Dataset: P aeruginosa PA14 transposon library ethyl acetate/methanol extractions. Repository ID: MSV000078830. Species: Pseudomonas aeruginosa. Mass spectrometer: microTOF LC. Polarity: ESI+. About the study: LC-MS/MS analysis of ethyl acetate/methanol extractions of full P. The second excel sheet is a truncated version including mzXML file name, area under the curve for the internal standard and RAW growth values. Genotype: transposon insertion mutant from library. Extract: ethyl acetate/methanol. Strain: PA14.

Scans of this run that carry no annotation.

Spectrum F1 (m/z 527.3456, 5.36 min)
DOMINANT (> 30 %):
381.260 357.192 211.133
INTERMEDIATE (5–30 %):
358.189 263.120 382.266 326.295 317.138 295.149 169.049

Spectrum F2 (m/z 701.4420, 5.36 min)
DOMINANT (> 30 %):
315.105 409.296 555.347 211.130
INTERMEDIATE (5–30 %):
316.110 381.270 504.238 557.365 410.312 556.369

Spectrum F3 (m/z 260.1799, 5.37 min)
DOMINANT (> 30 %):
175.067 258.150
INTERMEDIATE (5–30 %):
186.055 187.056 147.066 161.049 203.204 188.078 189.076

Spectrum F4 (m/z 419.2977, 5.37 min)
DOMINANT (> 30 %):
289.012 248.091 82.067 333.990 309.242
INTERMEDIATE (5–30 %):
224.964 287.005 163.159 213.070 293.007

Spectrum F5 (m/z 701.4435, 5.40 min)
DOMINANT (> 30 %):
409.291 315.109 555.358 410.295
INTERMEDIATE (5–30 %):
333.121 239.168 531.293 211.131 169.049 181.099

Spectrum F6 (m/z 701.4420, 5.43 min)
DOMINANT (> 30 %):
409.296 315.110
INTERMEDIATE (5–30 %):
503.249 333.124 211.134 555.357 410.296 316.117 531.275 169.053

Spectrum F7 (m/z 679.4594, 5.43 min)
DOMINANT (> 30 %):
181.161 199.171 153.130 171.141 163.152
INTERMEDIATE (5–30 %):
135.119 153.057 293.127 154.132 182.166

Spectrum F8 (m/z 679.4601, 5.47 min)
DOMINANT (> 30 %):
181.160 199.173 153.129 171.141 163.149
INTERMEDIATE (5–30 %):
239.096 135.118 200.171 121.102 139.114

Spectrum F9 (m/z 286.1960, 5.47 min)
DOMINANT (> 30 %):
186.058 175.064
INTERMEDIATE (5–30 %):
159.073 174.055 188.077 109.105 202.079 229.083 146.060 130.065

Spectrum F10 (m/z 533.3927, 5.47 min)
DOMINANT (> 30 %):
153.129 171.141 135.120 161.132 179.146
INTERMEDIATE (5–30 %):
137.131 181.163 155.145 163.150 81.066

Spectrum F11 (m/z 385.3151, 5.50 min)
DOMINANT (> 30 %):
324.326
INTERMEDIATE (5–30 %):
325.324 153.125 368.337 85.062 180.147 115.118 121.102 139.009 83.086

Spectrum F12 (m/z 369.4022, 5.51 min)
DOMINANT (> 30 %):
324.327
INTERMEDIATE (5–30 %):
325.328 151.050 102.092 229.131 327.078 152.054 203.013
MINOR (≤ 5 %):
100.118 235.064
